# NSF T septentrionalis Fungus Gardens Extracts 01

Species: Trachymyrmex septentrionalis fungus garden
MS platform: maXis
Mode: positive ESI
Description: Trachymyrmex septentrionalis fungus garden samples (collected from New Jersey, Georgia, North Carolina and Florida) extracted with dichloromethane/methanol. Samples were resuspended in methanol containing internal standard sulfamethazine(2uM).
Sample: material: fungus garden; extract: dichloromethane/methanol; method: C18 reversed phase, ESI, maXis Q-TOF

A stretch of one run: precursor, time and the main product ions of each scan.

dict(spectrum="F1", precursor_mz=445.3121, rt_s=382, mz=np.array([181.026,185.098,189.158,191.104,203.176,213.130,221.191,228.118,252.068,267.200,272.171,299.193,299.943,306.226,310.176,319.202,330.974,331.185,337.195,350.290,353.132,355.057,360.174,362.188,363.194,364.195,366.188,369.311,395.335,397.302,405.169,406.141,407.368,423.163,443.278,445.313]), intensity=np.array([2,8,6,4,4,5,5,5,5,5,5,3,4,2,3,3,3,2,3,3,5,4,3,63,19,3,4,5,4,2,4,5,5,3,5,100]))

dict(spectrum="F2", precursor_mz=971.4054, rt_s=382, mz=np.array([167.142,233.043,263.126,277.135,289.206,383.891,389.162,409.147,442.980,470.896,473.459,487.345,488.188,513.001,533.108,542.312,547.302,561.750,636.272,638.031,646.363,664.343,717.147,787.308,792.345,851.370,867.361,897.389,911.388,912.380,912.424,912.495,913.400,917.956,922.032,971.408]), intensity=np.array([14,14,11,17,10,13,9,9,12,9,9,9,12,9,10,8,9,9,8,16,14,10,9,9,9,19,13,10,63,15,13,9,13,11,10,100]))

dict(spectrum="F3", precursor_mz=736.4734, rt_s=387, mz=np.array([184.073,187.051,187.078,216.144,225.124,233.071,237.089,243.133,280.227,348.185,353.266,367.176,376.958,393.182,426.207,442.380,474.373,481.230,491.055,510.280,534.705,547.498,559.338,571.051,585.279,595.265,606.847,615.057,615.209,620.947,627.004,646.815,649.424,677.372,686.429,688.952]), intensity=np.array([100,8,10,6,7,6,6,6,7,6,8,8,7,10,7,6,6,6,8,6,6,8,7,7,7,11,6,8,9,7,6,8,9,13,13,9]))

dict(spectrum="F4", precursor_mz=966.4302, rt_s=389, mz=np.array([180.092,223.159,259.145,261.167,301.191,304.198,343.923,344.237,381.257,382.183,404.259,407.927,462.798,467.335,479.329,492.141,509.349,513.156,520.249,534.392,546.712,576.063,607.180,612.293,667.328,680.351,685.074,772.947,786.348,824.446,846.404,886.860,906.414,907.414,909.427,966.429]), intensity=np.array([3,4,3,3,3,3,3,6,3,3,4,4,3,3,3,3,3,3,3,3,3,3,3,3,3,4,3,4,3,3,4,3,20,12,3,100]))

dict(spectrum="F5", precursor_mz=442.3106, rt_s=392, mz=np.array([184.075,187.103,191.069,196.111,201.173,220.045,225.158,233.156,240.113,244.100,251.173,253.151,265.156,266.163,267.171,273.222,275.088,280.956,281.187,291.074,301.126,321.165,334.165,335.186,343.202,343.289,344.209,352.164,362.193,363.185,365.109,371.215,383.160,407.292,419.170,425.309]), intensity=np.array([4,5,4,4,4,4,4,5,4,5,5,4,100,15,8,4,4,5,5,4,5,4,5,4,58,4,13,5,13,3,4,4,4,4,4,4]))

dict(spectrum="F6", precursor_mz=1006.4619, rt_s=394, mz=np.array([175.027,184.081,227.180,315.148,334.834,393.141,395.245,402.247,447.274,479.309,485.206,487.290,528.393,537.307,560.141,566.336,659.174,664.218,673.738,679.112,683.360,691.694,708.066,713.384,758.271,795.422,823.442,853.161,857.375,887.411,909.389,941.657,944.004,946.428,947.456,1006.467]), intensity=np.array([13,15,11,11,13,19,14,13,11,18,12,17,13,18,12,11,11,12,13,15,11,14,12,12,15,12,13,12,15,13,11,14,23,12,18,100]))

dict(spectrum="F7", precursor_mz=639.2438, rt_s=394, mz=np.array([184.077,198.995,249.155,255.030,319.226,323.193,327.221,328.030,341.207,342.228,353.187,379.184,389.243,410.270,418.203,421.117,421.868,423.222,452.189,494.167,506.195,511.148,514.614,543.212,545.229,561.211,562.211,565.218,589.202,590.208,606.000,615.578,619.345,621.229,622.236,639.235]), intensity=np.array([19,18,18,17,21,18,18,14,38,17,15,33,17,22,14,27,17,24,17,18,20,14,24,17,37,100,76,20,62,43,20,17,16,59,48,74]))

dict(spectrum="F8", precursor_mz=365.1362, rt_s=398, mz=np.array([205.102,205.128,212.058,221.071,235.108,242.097,244.113,247.128,247.938,260.139,276.104,284.305,311.198,316.101,345.899,354.829,362.191,363.195,365.135]), intensity=np.array([51,31,67,27,42,29,20,24,36,29,51,49,16,25,27,48,31,100,44]))

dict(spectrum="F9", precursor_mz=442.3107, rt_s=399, mz=np.array([175.106,177.126,182.991,189.160,193.102,194.115,196.116,209.097,211.148,227.141,227.181,230.060,234.144,262.111,265.158,266.162,275.158,278.061,284.179,285.218,305.057,311.191,315.001,327.175,340.079,340.228,341.126,341.174,341.234,343.202,344.205,366.356,377.064,384.161,390.846,400.330]), intensity=np.array([4,5,5,5,6,4,5,6,4,5,7,6,4,8,100,14,4,5,6,4,5,5,7,5,4,4,5,5,4,47,13,4,4,5,5,7]))

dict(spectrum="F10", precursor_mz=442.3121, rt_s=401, mz=np.array([183.081,191.177,193.074,203.103,211.117,215.143,235.150,238.140,240.149,248.155,257.191,265.158,266.157,267.168,276.170,285.183,286.185,287.119,294.099,301.174,315.229,342.139,343.149,343.202,344.207,345.213,345.272,348.215,363.237,371.223,379.180,401.165,402.181,424.249,437.182,439.237]), intensity=np.array([9,9,8,5,12,8,10,7,8,8,9,100,9,7,9,7,7,6,7,6,7,8,6,31,14,9,6,6,6,8,8,9,6,5,14,8]))

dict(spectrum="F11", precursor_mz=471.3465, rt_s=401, mz=np.array([176.154,189.159,198.098,201.164,214.170,217.160,229.196,230.205,235.167,236.167,239.142,242.023,242.959,244.178,248.092,249.158,251.139,253.213,257.132,271.209,285.171,285.230,296.961,317.214,318.123,322.177,325.212,331.208,376.979,407.340,408.331,425.344,426.340,427.361,453.337,471.350]), intensity=np.array([7,11,5,6,7,15,12,5,8,5,7,6,6,5,5,5,5,6,5,10,7,6,6,8,5,5,5,6,6,6,6,28,7,7,9,100]))

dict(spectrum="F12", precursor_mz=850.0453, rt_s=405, mz=np.array([184.072,187.074,322.263,375.247,433.242,438.689,440.314,452.243,509.344,531.079,647.019,675.990,702.382,808.003,809.005,810.003]), intensity=np.array([16,3,2,2,2,2,2,2,2,2,3,4,3,100,18,3]))

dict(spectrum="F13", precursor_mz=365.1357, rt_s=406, mz=np.array([173.132,185.129,199.149,199.961,201.165,207.128,209.116,214.173,220.116,243.094,245.218,252.095,255.119,255.213,257.117,272.141,273.226,275.144,284.293,285.298,287.241,293.177,301.212,317.193,317.256,331.222,331.256,334.129,346.173,347.163,349.174,362.192,363.201,365.133]), intensity=np.array([5,5,6,5,5,6,5,7,4,3,6,2,6,36,4,4,6,4,5,9,5,3,24,4,2,5,5,5,5,7,5,5,4,100]))

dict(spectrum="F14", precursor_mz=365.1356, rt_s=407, mz=np.array([187.154,190.117,219.094,227.051,231.139,235.139,243.099,245.141,245.227,246.128,247.115,249.113,255.212,257.226,267.990,271.177,273.220,274.165,275.165,284.295,286.143,287.952,290.139,293.168,301.214,307.190,319.175,333.234,337.207,348.167,351.194,362.185,363.192,363.312,365.135]), intensity=np.array([5,8,7,5,10,5,16,10,16,5,10,7,6,8,7,10,10,19,10,13,5,5,6,5,27,9,7,4,5,13,7,15,32,9,100]))

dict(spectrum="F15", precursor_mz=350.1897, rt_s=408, mz=np.array([205.127,209.087,219.102,220.108,228.088,230.094,231.089,232.120,243.103,244.112,245.075,246.128,247.128,257.115,273.151,303.143,312.206,313.207,333.185,348.284,350.188]), intensity=np.array([4,4,11,2,3,6,3,4,5,5,4,8,3,4,4,4,2,3,4,5,100]))

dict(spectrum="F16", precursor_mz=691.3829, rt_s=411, mz=np.array([200.100,240.150,243.097,253.082,253.108,295.002,299.119,318.209,319.001,325.052,329.266,335.183,336.194,337.003,349.182,349.238,351.190,351.236,365.135,366.142,367.280,371.323,398.256,398.785,437.252,450.227,471.150,473.335,478.252,494.333,514.013,573.098,633.350,648.383,657.803,689.449]), intensity=np.array([8,11,8,7,13,10,7,9,12,7,8,7,11,10,10,32,8,7,100,51,12,9,10,7,8,7,10,7,7,9,7,14,8,9,10,8]))

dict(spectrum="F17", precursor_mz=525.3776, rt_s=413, mz=np.array([173.143,194.093,224.068,240.182,254.162,283.223,291.154,296.043,303.194,307.183,342.205,351.140,365.158,365.190,375.256,392.920,398.076,414.271,428.358,432.896,439.169,439.359,450.200,459.821,466.250,470.253,472.138,481.137,490.351,493.275,493.320,510.235,518.710,523.325,523.348,525.374]), intensity=np.array([10,11,10,10,14,11,9,10,9,8,9,8,15,7,8,9,7,6,8,6,9,7,5,9,8,8,9,11,7,11,9,7,5,14,19,100]))

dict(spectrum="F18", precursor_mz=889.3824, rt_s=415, mz=np.array([184.072,224.147,255.115,297.169,343.216,344.898,347.239,355.214,387.237,390.199,391.148,437.014,438.175,447.258,462.182,496.200,529.282,543.268,549.494,555.277,563.508,608.351,615.281,697.323,706.834,724.443,725.413,733.884,761.231,769.342,770.342,811.272,829.357,830.376,859.504,889.389]), intensity=np.array([17,15,14,13,21,14,15,14,17,15,18,14,14,14,17,14,14,13,17,19,17,15,15,17,14,15,16,15,16,21,22,21,74,19,14,100]))

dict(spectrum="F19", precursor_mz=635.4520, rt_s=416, mz=np.array([244.127,267.951,269.067,271.162,286.185,319.189,321.234,329.199,334.128,335.124,336.125,337.204,337.248,338.107,338.211,339.241,355.213,355.280,365.142,365.209,366.143,369.265,371.153,373.228,377.212,429.096,496.374,516.299,518.281,567.339,580.364,592.180,593.341,603.226,615.406,633.276]), intensity=np.array([8,11,11,7,7,42,13,7,9,100,16,85,11,8,16,10,20,10,8,7,8,7,8,11,9,7,9,8,9,9,8,7,8,10,10,8]))

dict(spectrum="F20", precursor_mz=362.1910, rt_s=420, mz=np.array([217.079,224.158,230.104,233.118,244.109,245.119,246.124,247.900,250.941,256.095,277.111,297.215,301.129,313.214,333.048,335.187,339.206,341.229,343.150,343.268,345.157,345.229,360.365,362.191]), intensity=np.array([3,3,3,5,18,13,11,2,2,3,2,3,4,4,3,2,2,2,2,4,4,4,4,100]))

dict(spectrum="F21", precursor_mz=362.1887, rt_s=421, mz=np.array([217.097,218.097,219.868,221.082,230.098,232.106,233.118,244.113,247.124,249.933,286.163,302.129,306.186,362.191]), intensity=np.array([11,5,4,8,7,8,6,5,8,4,9,6,5,100]))

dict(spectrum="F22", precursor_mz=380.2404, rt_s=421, mz=np.array([182.101,191.907,196.101,216.085,222.110,233.092,240.123,245.135,254.081,264.163,268.116,270.953,273.141,289.204,290.107,296.328,333.150,338.022,357.029,357.203,360.173,374.992,378.236,380.239]), intensity=np.array([18,11,18,7,11,10,13,10,14,16,100,7,12,11,17,13,11,17,7,14,10,12,16,65]))

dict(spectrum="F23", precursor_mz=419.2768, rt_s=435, mz=np.array([223.116,233.106,241.196,242.079,242.196,245.195,248.122,254.121,258.241,287.231,292.224,293.126,305.170,306.203,346.245,347.180,353.254,363.164,374.127,376.188,385.163,389.317,393.200,395.208,396.478,396.807,401.227,403.200,417.227,419.272]), intensity=np.array([6,4,12,8,5,4,7,6,9,6,4,6,8,2,5,3,2,3,6,3,3,5,16,6,3,2,9,4,4,100]))

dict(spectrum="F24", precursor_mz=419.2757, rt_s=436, mz=np.array([171.087,192.958,211.148,220.184,224.108,225.098,256.213,289.943,295.113,296.256,302.219,306.090,321.173,335.209,351.187,360.032,377.096,393.200,394.206,401.165,402.271,416.342,417.260,419.276]), intensity=np.array([12,8,8,7,9,4,8,9,6,6,6,7,6,8,4,12,8,13,8,3,8,7,8,100]))

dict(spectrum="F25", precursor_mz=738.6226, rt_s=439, mz=np.array([184.075,191.141,205.124,217.107,262.926,263.128,276.247,277.115,287.203,317.174,319.154,333.048,353.156,437.209,443.210,470.028,474.379,475.373,497.362,527.397,562.492,579.395,584.031,605.288,617.320,640.841,676.329,677.348,677.447,691.005,695.429,708.300,735.378,735.462,736.612,738.627]), intensity=np.array([25,9,7,7,7,8,8,8,9,10,8,7,7,10,12,7,32,13,13,11,7,7,10,7,7,9,8,14,9,11,10,9,14,7,17,100]))

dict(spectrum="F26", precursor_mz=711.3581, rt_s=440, mz=np.array([189.092,207.104,217.123,218.125,219.137,235.132,259.131,261.175,263.201,277.140,280.266,291.126,295.148,323.179,334.154,355.173,368.133,385.333,394.282,403.161,415.193,416.192,457.201,458.208,479.192,533.137,539.208,591.325,601.220,651.332,653.342,665.501,707.490,708.424,708.459,711.359]), intensity=np.array([14,8,100,8,7,17,9,9,7,24,7,7,13,7,8,12,9,7,8,18,13,9,9,7,11,7,11,9,7,33,7,7,8,9,7,54]))

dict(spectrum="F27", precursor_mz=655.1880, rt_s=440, mz=np.array([271.203,281.180,370.220,381.243,404.166,409.944,493.098,494.095,495.160,496.154,505.261,507.117,509.119,522.136,524.159,540.158,549.170,549.230,554.171,567.151,568.202,595.166,596.176,597.164,598.167,599.163,626.147,627.153,627.196,628.156,629.155,629.209,653.287,653.339,653.416,655.189]), intensity=np.array([3,3,3,3,3,3,4,4,7,4,3,4,4,5,3,5,3,4,5,4,3,100,26,49,23,19,17,16,6,16,5,5,3,3,5,14]))

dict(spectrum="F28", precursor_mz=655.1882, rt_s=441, mz=np.array([184.073,187.149,220.148,233.072,243.100,298.025,299.153,304.151,311.144,312.287,313.277,327.234,337.275,366.200,395.220,443.342,494.118,522.134,523.135,524.133,554.161,572.707,595.170,595.577,596.178,597.162,598.157,599.160,608.298,620.391,626.140,626.179,629.149,647.680,653.330,653.422]), intensity=np.array([18,8,8,7,7,7,7,11,7,7,7,7,7,12,9,7,8,7,13,10,10,7,100,7,28,45,22,19,7,9,12,10,16,8,13,23]))

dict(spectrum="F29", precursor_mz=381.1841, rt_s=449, mz=np.array([178.075,195.001,205.099,208.173,212.064,217.100,219.113,228.088,229.099,229.153,230.108,234.091,236.114,246.993,247.106,248.112,263.192,267.912,286.158,293.139,297.089,316.129,323.232,324.246,330.921,334.139,348.144,363.331,364.321,368.358,379.221]), intensity=np.array([10,14,20,7,12,7,42,7,100,9,28,9,10,12,12,12,13,9,9,14,14,10,10,12,12,10,6,15,6,6,14]))

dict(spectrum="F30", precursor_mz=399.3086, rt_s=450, mz=np.array([188.154,191.146,203.083,215.085,219.116,227.184,229.105,230.071,232.119,237.028,247.108,248.132,251.134,254.108,279.887,291.187,312.338,331.214,355.089,365.246,399.308]), intensity=np.array([7,6,3,5,5,4,4,7,6,3,11,4,5,3,5,7,4,4,4,4,100]))

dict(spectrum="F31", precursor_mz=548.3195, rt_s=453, mz=np.array([197.112,204.135,207.127,207.148,216.139,225.143,234.151,234.188,235.153,246.135,252.159,256.145,256.941,259.139,294.175,312.178,316.153,317.162,323.163,325.212,376.176,377.177,407.286,411.188,428.276,435.082,436.195,437.199,488.296,489.297,491.281,506.295,512.302,529.463,545.394,548.324]), intensity=np.array([7,6,6,8,11,6,7,6,16,6,32,8,5,6,17,9,19,9,7,5,11,9,6,5,8,7,23,14,46,16,5,8,6,6,6,100]))

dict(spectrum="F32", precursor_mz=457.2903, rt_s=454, mz=np.array([172.089,187.138,201.166,202.102,208.123,217.195,241.138,257.126,261.931,268.299,271.162,287.107,293.131,299.115,301.209,305.217,311.189,311.230,321.221,323.200,335.196,347.147,365.280,377.201,381.232,384.060,393.307,401.314,413.302,421.355,423.362,425.187,426.230,439.309,457.292]), intensity=np.array([6,4,8,8,17,8,9,9,6,8,5,10,6,5,19,9,10,4,5,7,20,7,5,7,7,6,16,8,5,9,5,5,6,3,100]))

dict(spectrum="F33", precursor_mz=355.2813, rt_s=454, mz=np.array([187.038,200.076,219.076,227.199,230.099,234.114,261.127,270.124,271.280,300.876,339.213,355.280]), intensity=np.array([9,12,13,5,19,17,15,8,14,14,12,100]))

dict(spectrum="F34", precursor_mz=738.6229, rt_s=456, mz=np.array([184.072,251.151,305.218,313.285,315.232,335.186,342.210,349.127,355.267,361.230,427.127,430.768,431.349,456.360,463.148,469.190,471.174,473.193,474.376,482.368,494.492,500.393,541.389,543.466,557.378,559.386,561.307,577.531,585.018,645.110,661.450,678.349,688.615,735.459,736.623,738.625]), intensity=np.array([11,7,6,5,6,5,5,6,6,6,5,7,8,8,5,6,9,6,21,7,6,8,6,6,7,11,7,6,6,5,7,6,6,8,9,100]))

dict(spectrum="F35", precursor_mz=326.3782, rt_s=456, mz=np.array([186.222,187.226,240.265,254.095,276.289,281.189,291.224,292.920,308.295,326.374]), intensity=np.array([11,9,6,11,6,5,5,6,7,100]))

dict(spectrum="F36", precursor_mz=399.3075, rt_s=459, mz=np.array([184.083,184.835,215.149,224.997,229.109,285.102,309.122,309.286,319.048,327.201,354.962,357.160,359.209,360.190,366.402,374.168,375.151,377.199,378.209,397.243,399.308]), intensity=np.array([15,5,11,8,5,4,7,8,5,9,6,6,9,5,5,5,5,3,8,6,100]))

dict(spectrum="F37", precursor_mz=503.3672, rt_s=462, mz=np.array([184.076,189.105,190.094,195.110,199.103,201.158,217.196,221.109,237.188,239.090,240.200,249.187,259.046,264.919,279.264,297.130,306.146,315.179,329.167,331.160,343.264,347.099,347.235,364.179,375.129,386.025,391.173,394.362,401.138,405.268,447.255,483.295,483.354,486.225,486.388,501.321]), intensity=np.array([55,84,68,62,95,79,77,77,61,93,59,74,59,59,69,43,56,67,73,100,70,49,43,81,56,51,61,67,45,59,45,43,86,59,48,85]))

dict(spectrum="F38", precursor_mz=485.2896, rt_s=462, mz=np.array([185.132,190.123,197.019,220.933,229.148,233.145,236.124,238.131,239.142,239.195,244.107,251.184,259.179,265.156,266.163,271.150,279.231,308.167,314.234,335.194,356.964,374.931,386.352,427.242,452.353,466.257,466.475,475.212,482.238,482.342,483.278,483.356]), intensity=np.array([30,36,44,56,56,47,100,16,51,39,36,42,41,41,44,42,51,39,39,36,21,40,27,60,47,30,61,36,31,69,41,33]))

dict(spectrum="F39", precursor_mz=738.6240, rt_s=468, mz=np.array([199.114,217.158,228.157,236.148,241.082,252.079,329.186,337.236,348.960,405.247,406.145,413.172,432.080,432.345,447.254,454.328,456.380,474.374,475.391,482.388,495.338,499.372,500.399,501.117,501.397,510.179,513.306,563.509,593.293,683.383,698.744,706.376,720.301,735.494,736.597,738.618]), intensity=np.array([4,4,4,5,4,3,4,4,4,4,4,5,4,8,5,5,6,24,5,4,4,4,13,4,6,4,4,4,4,4,4,4,4,8,6,100]))

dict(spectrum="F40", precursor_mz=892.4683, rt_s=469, mz=np.array([169.097,184.066,200.998,251.161,269.154,271.105,291.192,294.216,324.183,325.270,338.211,347.192,356.233,393.672,398.235,455.327,457.218,491.289,504.966,513.293,518.264,519.263,524.374,595.327,723.835,772.597,773.436,832.439,833.428,833.472,833.540,835.404,837.451,863.574,890.491,892.469]), intensity=np.array([6,7,7,7,6,6,6,6,7,7,6,7,7,7,8,6,6,6,6,6,8,9,7,6,6,6,8,25,13,7,7,6,9,6,9,100]))
